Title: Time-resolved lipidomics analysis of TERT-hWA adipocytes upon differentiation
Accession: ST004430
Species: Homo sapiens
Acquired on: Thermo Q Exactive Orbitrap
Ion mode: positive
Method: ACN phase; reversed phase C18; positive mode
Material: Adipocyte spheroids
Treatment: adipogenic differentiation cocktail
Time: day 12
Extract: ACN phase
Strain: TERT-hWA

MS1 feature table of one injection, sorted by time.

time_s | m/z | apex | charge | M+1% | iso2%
1277 | 385.293 | 4.0e4 | - | - | -
1280 | 694.833 | 9.8e4 | - | - | -
1280 | 327.382 | 5.0e4 | - | - | -
1280 | 628.194 | 4.8e4 | - | - | -
1280 | 613.184 | 4.5e4 | - | - | -
1280 | 357.204 | 4.4e4 | - | - | -
1282 | 288.225 | 4.7e4 | - | - | -
1285 | 536.803 | 5.4e4 | - | - | -
1285 | 353.194 | 4.2e4 | - | - | -
1285 | 297.205 | 4.1e4 | - | - | -
1285 | 318.228 | 4.1e4 | - | - | -
1288 | 322.223 | 4.7e4 | - | - | -
1288 | 319.285 | 4.5e4 | - | - | -
1290 | 548.829 | 1.2e5 | - | - | -
1290 | 923.747 | 6.6e4 | - | - | -
1293 | 601.472 | 5.7e4 | - | - | -
1296 | 264.929 | 9.2e4 | - | - | -
1296 | 635.880 | 5.2e4 | - | - | -
1296 | 555.177 | 4.8e4 | - | - | -
1296 | 563.822 | 4.8e4 | - | - | -
1296 | 322.295 | 4.7e4 | - | - | -
1298 | 904.827 | 6.1e4 | - | - | -
1298 | 402.825 | 5.4e4 | - | - | -
1298 | 820.779 | 5.4e4 | - | - | -
1298 | 371.885 | 4.9e4 | - | - | -
1298 | 368.425 | 4.9e4 | - | - | -
1298 | 308.940 | 4.7e4 | - | - | -
1301 | 897.732 | 8.5e4 | - | - | -
1301 | 295.190 | 5.6e4 | - | - | -
1301 | 276.217 | 5.4e4 | - | - | -
1301 | 334.223 | 4.9e4 | - | - | -
1301 | 253.105 | 4.4e4 | - | - | -
1304 | 462.147 | 5.6e4 | - | - | -
1304 | 316.212 | 5.3e4 | - | - | -
1304 | 339.178 | 4.7e4 | - | - | -
1304 | 304.212 | 4.4e4 | - | - | -
1306 | 285.965 | 5.3e4 | - | - | -
1306 | 321.240 | 5.0e4 | - | - | -
1306 | 625.849 | 4.6e4 | - | - | -
1309 | 306.943 | 5.2e4 | - | - | -
1311 | 850.786 | 1.7e5 | 1 | 55 | -
1311 | 855.742 | 1.5e5 | 1 | 58 | -
1311 | 787.842 | 6.4e4 | - | - | -
1311 | 301.163 | 5.3e4 | - | - | -
1311 | 400.903 | 4.8e4 | - | - | -
1314 | 375.214 | 5.3e4 | - | - | -
1314 | 391.258 | 4.3e4 | - | - | -
1317 | 378.322 | 3.8e4 | - | - | -
1319 | 441.211 | 5.4e4 | - | - | -
1319 | 750.560 | 5.0e4 | - | - | -
1319 | 263.163 | 4.0e4 | - | - | -
1322 | 305.172 | 5.2e4 | - | - | -
1322 | 298.246 | 4.5e4 | - | - | -
1322 | 348.202 | 4.4e4 | - | - | -
1322 | 405.264 | 4.0e4 | - | - | -
1325 | 682.807 | 1.3e5 | - | - | -
1325 | 305.245 | 8.1e4 | - | - | -
1325 | 829.727 | 6.8e4 | - | - | -
1325 | 464.294 | 5.7e4 | - | - | -
1325 | 495.834 | 5.1e4 | - | - | -
1325 | 448.351 | 5.1e4 | - | - | -
1325 | 538.146 | 4.9e4 | - | - | -
1325 | 562.521 | 4.5e4 | - | - | -
1325 | 585.477 | 4.2e4 | - | - | -
1325 | 267.232 | 4.2e4 | - | - | -
1327 | 407.280 | 4.7e4 | - | - | -
1327 | 350.218 | 4.5e4 | - | - | -
1327 | 563.371 | 4.3e4 | - | - | -
1327 | 369.298 | 4.2e4 | - | - | -
1333 | 536.803 | 5.3e4 | - | - | -
1333 | 301.163 | 5.1e4 | - | - | -
1333 | 560.424 | 4.6e4 | - | - | -
1338 | 291.194 | 4.8e4 | - | - | -
1341 | 269.075 | 7.2e4 | - | - | -
1341 | 300.114 | 6.7e4 | - | - | -
1341 | 368.292 | 6.2e4 | - | - | -
1341 | 349.237 | 4.3e4 | - | - | -
1341 | 498.401 | 4.1e4 | - | - | -
1343 | 315.150 | 5.2e4 | - | - | -
1343 | 355.173 | 4.5e4 | - | - | -
1346 | 344.035 | 6.4e4 | - | - | -
1346 | 1032.774 | 5.4e4 | - | - | -
1346 | 273.139 | 5.0e4 | - | - | -
1346 | 267.232 | 4.6e4 | - | - | -
1346 | 534.863 | 4.5e4 | - | - | -
1346 | 263.082 | 4.3e4 | - | - | -
1349 | 421.889 | 5.0e4 | - | - | -
1349 | 322.295 | 4.9e4 | - | - | -
1349 | 319.284 | 4.7e4 | - | - | -
1349 | 688.522 | 4.4e4 | - | - | -
1351 | 583.880 | 1.4e5 | - | - | -
1351 | 803.544 | 5.0e4 | - | - | -
1351 | 392.229 | 4.6e4 | - | - | -
1351 | 389.112 | 4.5e4 | - | - | -
1351 | 256.155 | 4.1e4 | - | - | -
1351 | 732.552 | 4.0e4 | - | - | -
1354 | 381.341 | 5.9e4 | - | - | -
1354 | 456.230 | 5.9e4 | - | - | -
1356 | 556.944 | 5.3e4 | - | - | -
1356 | 400.903 | 4.7e4 | - | - | -
1356 | 432.919 | 4.5e4 | - | - | -
1356 | 339.179 | 4.4e4 | - | - | -
1359 | 538.164 | 4.9e4 | - | - | -
1359 | 368.883 | 4.7e4 | - | - | -
1359 | 304.212 | 4.5e4 | - | - | -
1359 | 297.206 | 4.2e4 | - | - | -
1362 | 310.913 | 6.2e4 | - | - | -
1362 | 300.254 | 5.7e4 | - | - | -
1362 | 328.248 | 5.3e4 | - | - | -
1362 | 369.298 | 4.6e4 | - | - | -
1362 | 638.657 | 4.1e4 | - | - | -
1364 | 616.817 | 1.1e5 | - | - | -
1364 | 463.132 | 5.1e4 | - | - | -
1364 | 263.163 | 4.4e4 | - | - | -
1367 | 563.371 | 5.3e4 | - | - | -
1367 | 672.526 | 4.7e4 | - | - | -
1370 | 409.272 | 4.7e4 | - | - | -
1370 | 601.472 | 4.7e4 | - | - | -
1370 | 334.223 | 4.2e4 | - | - | -
1370 | 538.146 | 3.9e4 | - | - | -
1375 | 641.839 | 1.1e5 | - | - | -
1378 | 909.789 | 6.9e4 | 1 | 66 | -
1378 | 665.461 | 4.4e4 | - | - | -
1378 | 408.231 | 3.9e4 | - | - | -
1380 | 904.834 | 7.4e4 | - | - | -
1380 | 555.177 | 4.8e4 | - | - | -
1380 | 659.514 | 3.9e4 | - | - | -
1383 | 257.211 | 4.2e4 | - | - | -
1383 | 252.051 | 4.0e4 | - | - | -
1386 | 774.274 | 6.6e4 | - | - | -
1386 | 377.269 | 5.6e4 | - | - | -
1386 | 615.581 | 4.9e4 | - | - | -
1386 | 346.032 | 4.8e4 | - | - | -
1386 | 606.788 | 4.4e4 | - | - | -
1388 | 276.145 | 5.2e4 | - | - | -
1388 | 514.876 | 4.8e4 | - | - | -
1388 | 613.184 | 4.4e4 | - | - | -
1388 | 263.082 | 4.2e4 | - | - | -
1391 | 407.280 | 4.4e4 | - | - | -
1394 | 534.863 | 4.9e4 | - | - | -
1394 | 291.157 | 4.8e4 | - | - | -
1396 | 265.105 | 5.9e4 | - | - | -
1396 | 604.791 | 5.1e4 | - | - | -
1399 | 538.801 | 5.5e4 | - | - | -
1399 | 954.757 | 4.5e4 | - | - | -
1399 | 380.229 | 4.3e4 | - | - | -
1401 | 558.858 | 1.4e5 | - | - | -
1401 | 268.199 | 4.6e4 | - | - | -
1401 | 279.194 | 4.4e4 | - | - | -
1404 | 316.212 | 5.1e4 | - | - | -
1404 | 441.211 | 5.0e4 | - | - | -
1404 | 463.132 | 4.9e4 | - | - | -
1404 | 304.212 | 4.5e4 | - | - | -
1407 | 295.190 | 5.1e4 | - | - | -
1407 | 344.186 | 5.0e4 | - | - | -
1407 | 820.778 | 4.7e4 | - | - | -
1407 | 833.243 | 4.6e4 | - | - | -
1409 | 379.253 | 5.7e4 | - | - | -
1409 | 307.152 | 4.5e4 | - | - | -
1412 | 752.791 | 7.5e4 | - | - | -
1412 | 507.860 | 4.8e4 | - | - | -
1415 | 702.537 | 5.9e4 | - | - | -
1415 | 305.172 | 5.3e4 | - | - | -
1415 | 300.254 | 4.6e4 | - | - | -
1415 | 568.325 | 4.5e4 | - | - | -
1417 | 402.358 | 5.4e4 | - | - | -
1417 | 268.155 | 5.4e4 | - | - | -
1417 | 392.229 | 4.8e4 | - | - | -
1417 | 263.082 | 4.6e4 | - | - | -
1420 | 357.204 | 5.3e4 | - | - | -
1420 | 344.035 | 5.0e4 | - | - | -
1420 | 456.230 | 5.0e4 | - | - | -
1420 | 377.269 | 4.9e4 | - | - | -
1423 | 348.202 | 5.4e4 | - | - | -
1423 | 339.178 | 5.0e4 | - | - | -
1425 | 330.264 | 5.4e4 | - | - | -
1425 | 341.267 | 5.3e4 | - | - | -
1425 | 538.164 | 4.6e4 | - | - | -
1428 | 355.173 | 5.0e4 | - | - | -
1431 | 334.295 | 4.6e4 | - | - | -
1433 | 276.262 | 4.7e4 | - | - | -
1433 | 845.800 | 4.6e4 | - | - | -
1436 | 613.184 | 5.4e4 | - | - | -
1436 | 462.147 | 5.0e4 | - | - | -
1436 | 803.544 | 4.8e4 | - | - | -
1439 | 351.178 | 6.0e4 | - | - | -
1439 | 638.657 | 4.5e4 | - | - | -
1441 | 272.259 | 5.7e4 | - | - | -
1441 | 381.341 | 5.5e4 | - | - | -
1441 | 329.230 | 5.4e4 | - | - | -
1441 | 257.175 | 4.5e4 | - | - | -
1444 | 407.279 | 5.1e4 | - | - | -
1444 | 507.860 | 4.6e4 | - | - | -
1444 | 303.985 | 4.2e4 | - | - | -
1449 | 289.178 | 5.6e4 | - | - | -
1449 | 267.232 | 5.2e4 | - | - | -
1452 | 974.815 | 5.2e4 | - | - | -
1452 | 326.254 | 5.0e4 | - | - | -
1452 | 332.916 | 4.6e4 | - | - | -
1452 | 457.350 | 4.6e4 | - | - | -
1454 | 480.159 | 6.2e4 | - | - | -
1454 | 441.211 | 6.0e4 | - | - | -
1454 | 367.210 | 5.0e4 | - | - | -
1460 | 820.779 | 6.2e4 | - | - | -
1460 | 402.358 | 5.5e4 | - | - | -
1460 | 560.423 | 5.0e4 | - | - | -
1460 | 305.172 | 4.6e4 | - | - | -
1462 | 319.285 | 5.1e4 | - | - | -
1465 | 787.842 | 6.2e4 | - | - | -
1465 | 392.229 | 5.4e4 | - | - | -
1465 | 355.289 | 4.2e4 | - | - | -
1468 | 363.930 | 1.0e5 | - | - | -
1468 | 291.157 | 4.3e4 | - | - | -
1470 | 429.319 | 6.1e4 | - | - | -
1470 | 538.164 | 5.5e4 | - | - | -
1470 | 344.035 | 5.2e4 | - | - | -
1470 | 555.177 | 5.0e4 | - | - | -
1470 | 267.269 | 4.2e4 | - | - | -
1473 | 272.259 | 5.4e4 | - | - | -
1473 | 301.163 | 5.3e4 | - | - | -
1476 | 400.298 | 5.6e4 | - | - | -
1476 | 300.254 | 5.5e4 | - | - | -
1476 | 304.212 | 5.4e4 | - | - | -
1476 | 339.178 | 4.9e4 | - | - | -
1478 | 431.918 | 1.2e5 | 1 | 43 | -
1478 | 974.814 | 5.0e4 | - | - | -
1478 | 408.332 | 3.9e4 | - | - | -
1481 | 346.032 | 5.9e4 | - | - | -
1481 | 328.248 | 5.7e4 | - | - | -
1481 | 369.298 | 5.4e4 | - | - | -
1484 | 628.194 | 6.0e4 | - | - | -
1484 | 606.788 | 5.8e4 | - | - | -
1484 | 384.347 | 5.7e4 | - | - | -
1486 | 330.191 | 4.8e4 | - | - | -
1489 | 964.786 | 7.8e4 | - | - | -
1489 | 385.293 | 5.9e4 | - | - | -
1489 | 371.885 | 4.6e4 | - | - | -
1491 | 462.147 | 6.3e4 | - | - | -
1491 | 310.223 | 6.2e4 | - | - | -
1494 | 456.230 | 5.3e4 | - | - | -
1494 | 341.267 | 4.9e4 | - | - | -
1494 | 332.916 | 4.4e4 | - | - | -
1497 | 368.292 | 5.9e4 | - | - | -
1499 | 777.813 | 6.4e4 | - | - | -
1499 | 300.254 | 4.6e4 | - | - | -
1505 | 374.327 | 5.4e4 | - | - | -
1507 | 556.944 | 5.3e4 | - | - | -
1507 | 281.211 | 4.8e4 | - | - | -
1507 | 670.839 | 4.4e4 | - | - | -
1510 | 468.816 | 6.8e4 | - | - | -
1510 | 305.172 | 6.1e4 | - | - | -
1510 | 344.186 | 5.3e4 | - | - | -
1510 | 286.165 | 5.1e4 | - | - | -
1513 | 455.314 | 7.0e4 | - | - | -
1513 | 344.035 | 4.7e4 | - | - | -
1513 | 406.281 | 4.6e4 | - | - | -
1515 | 357.204 | 4.4e4 | - | - | -
1518 | 252.051 | 5.6e4 | - | - | -
1518 | 311.295 | 5.3e4 | - | - | -
1521 | 371.101 | 4.8e4 | - | - | -
1521 | 405.264 | 4.1e4 | - | - | -
1523 | 688.522 | 4.6e4 | - | - | -
1526 | 488.956 | 7.7e4 | - | - | -
1526 | 295.943 | 5.2e4 | - | - | -
1529 | 402.358 | 6.0e4 | - | - | -
1529 | 258.207 | 5.5e4 | - | - | -
1529 | 833.242 | 5.4e4 | - | - | -
1529 | 341.267 | 5.2e4 | - | - | -
1529 | 628.194 | 5.1e4 | - | - | -
1529 | 355.173 | 4.8e4 | - | - | -
1529 | 301.988 | 4.6e4 | - | - | -
1531 | 306.243 | 6.6e4 | - | - | -
1531 | 271.033 | 5.8e4 | - | - | -
1531 | 606.788 | 4.9e4 | - | - | -
1531 | 303.985 | 4.7e4 | - | - | -
1531 | 568.325 | 4.2e4 | - | - | -
1534 | 563.822 | 5.3e4 | - | - | -
1542 | 304.212 | 6.4e4 | - | - | -
1542 | 261.131 | 6.1e4 | - | - | -
1542 | 665.461 | 5.4e4 | - | - | -
1542 | 601.472 | 5.4e4 | - | - | -
1542 | 439.872 | 5.3e4 | - | - | -
1542 | 638.657 | 4.4e4 | - | - | -
1544 | 478.927 | 4.9e4 | - | - | -
1547 | 346.032 | 4.9e4 | - | - | -
1547 | 291.194 | 4.5e4 | - | - | -
1547 | 387.136 | 4.4e4 | - | - | -
1550 | 392.229 | 5.8e4 | - | - | -
1550 | 646.460 | 5.0e4 | - | - | -
1550 | 371.101 | 4.9e4 | - | - | -
1552 | 289.178 | 5.6e4 | - | - | -
1552 | 344.035 | 5.2e4 | - | - | -
1552 | 787.842 | 5.2e4 | - | - | -
1555 | 555.466 | 5.9e4 | - | - | -
1555 | 358.251 | 4.8e4 | - | - | -
1558 | 563.371 | 5.8e4 | - | - | -
1558 | 291.157 | 5.3e4 | - | - | -
1558 | 374.327 | 5.2e4 | - | - | -
1558 | 339.178 | 5.0e4 | - | - | -
1558 | 594.602 | 4.8e4 | - | - | -
1558 | 456.230 | 4.5e4 | - | - | -
1560 | 363.311 | 4.9e4 | - | - | -
1563 | 441.211 | 6.7e4 | - | - | -
1563 | 303.985 | 5.9e4 | - | - | -
1563 | 355.173 | 5.5e4 | - | - | -
1563 | 280.176 | 4.6e4 | - | - | -
1566 | 680.867 | 7.7e4 | - | - | -
1566 | 402.358 | 6.1e4 | - | - | -
1568 | 409.918 | 5.2e4 | - | - | -
1568 | 281.211 | 5.0e4 | - | - | -
1568 | 670.838 | 4.9e4 | - | - | -
1571 | 323.182 | 5.6e4 | - | - | -
1571 | 276.262 | 4.4e4 | - | - | -
1574 | 311.221 | 6.0e4 | - | - | -
1574 | 328.248 | 5.9e4 | - | - | -
1574 | 631.810 | 4.8e4 | - | - | -
1574 | 357.204 | 4.7e4 | - | - | -
1576 | 371.885 | 5.9e4 | - | - | -
1579 | 274.171 | 6.2e4 | - | - | -
1579 | 272.259 | 5.8e4 | - | - | -
1581 | 536.804 | 6.1e4 | - | - | -
1581 | 563.822 | 5.6e4 | - | - | -
1584 | 339.178 | 5.6e4 | - | - | -
1584 | 258.207 | 5.5e4 | - | - | -
1584 | 604.791 | 4.8e4 | - | - | -
1584 | 423.331 | 4.7e4 | - | - | -
1584 | 256.155 | 4.5e4 | - | - | -
1587 | 344.035 | 5.4e4 | - | - | -
1587 | 367.210 | 4.7e4 | - | - | -
1589 | 626.213 | 6.3e4 | - | - | -
1589 | 646.460 | 6.1e4 | - | - | -
1589 | 268.199 | 5.7e4 | - | - | -
1589 | 300.254 | 5.4e4 | - | - | -
1592 | 260.194 | 9.0e4 | - | - | -
1592 | 628.194 | 5.9e4 | - | - | -
1592 | 456.230 | 5.3e4 | - | - | -
1592 | 460.306 | 4.9e4 | - | - | -
1592 | 555.467 | 4.6e4 | - | - | -
1595 | 330.264 | 5.4e4 | - | - | -
1597 | 752.791 | 5.1e4 | - | - | -
1600 | 283.175 | 6.1e4 | - | - | -
1600 | 688.201 | 6.1e4 | - | - | -
1600 | 261.131 | 5.6e4 | - | - | -
1603 | 628.500 | 1.3e5 | - | - | -
1603 | 276.879 | 7.9e4 | - | - | -
1603 | 470.812 | 7.3e4 | - | - | -
1603 | 337.163 | 7.1e4 | - | - | -
1603 | 349.237 | 6.3e4 | - | - | -
1603 | 601.472 | 5.3e4 | - | - | -
1605 | 341.094 | 7.7e4 | - | - | -
1605 | 279.194 | 5.4e4 | - | - | -
1605 | 439.872 | 5.3e4 | - | - | -
1605 | 273.139 | 5.3e4 | - | - | -
1605 | 384.347 | 4.8e4 | - | - | -
1605 | 276.262 | 4.6e4 | - | - | -
1608 | 356.279 | 1.5e5 | - | - | -
1608 | 538.146 | 6.8e4 | - | - | -
1608 | 405.264 | 5.6e4 | - | - | -
1608 | 378.321 | 4.4e4 | - | - | -
1611 | 283.190 | 8.7e4 | - | - | -
1611 | 326.254 | 6.3e4 | - | - | -
1611 | 291.872 | 6.0e4 | - | - | -
1611 | 352.234 | 6.0e4 | - | - | -
1611 | 307.304 | 5.7e4 | - | - | -
1611 | 389.112 | 5.5e4 | - | - | -
1611 | 302.159 | 4.9e4 | - | - | -
1613 | 495.834 | 6.6e4 | - | - | -
1613 | 585.477 | 5.4e4 | - | - | -
1616 | 299.258 | 9.0e4 | - | - | -
1616 | 399.250 | 6.9e4 | - | - | -
1616 | 263.082 | 5.7e4 | - | - | -
1616 | 334.837 | 5.6e4 | - | - | -
1616 | 357.204 | 5.1e4 | - | - | -
1616 | 365.346 | 4.8e4 | - | - | -
1618 | 334.295 | 4.6e4 | - | - | -
1621 | 538.164 | 6.7e4 | - | - | -
1624 | 370.129 | 1.8e5 | - | - | -
1624 | 317.305 | 9.4e4 | - | - | -
1624 | 253.216 | 8.9e4 | - | - | -
1624 | 448.351 | 7.3e4 | - | - | -
1624 | 774.274 | 7.1e4 | - | - | -
1624 | 297.279 | 7.0e4 | - | - | -
1624 | 381.341 | 6.9e4 | - | - | -
1624 | 309.284 | 6.4e4 | - | - | -
1624 | 460.306 | 5.7e4 | - | - | -
1624 | 291.195 | 5.2e4 | - | - | -
1626 | 644.495 | 1.2e5 | - | - | -
1626 | 389.346 | 8.1e4 | - | - | -
1626 | 267.232 | 6.5e4 | - | - | -
1629 | 251.201 | 1.3e5 | - | - | -
1629 | 277.142 | 1.2e5 | - | - | -
1629 | 286.202 | 7.7e4 | - | - | -
1629 | 279.180 | 6.7e4 | - | - | -
1629 | 367.211 | 5.2e4 | - | - | -
1629 | 279.143 | 5.1e4 | - | - | -
1632 | 483.409 | 1.6e5 | - | - | -
1632 | 256.264 | 1.3e5 | - | - | -
1632 | 333.300 | 1.2e5 | - | - | -
1632 | 309.228 | 1.2e5 | - | - | -
1632 | 269.175 | 1.2e5 | - | - | -
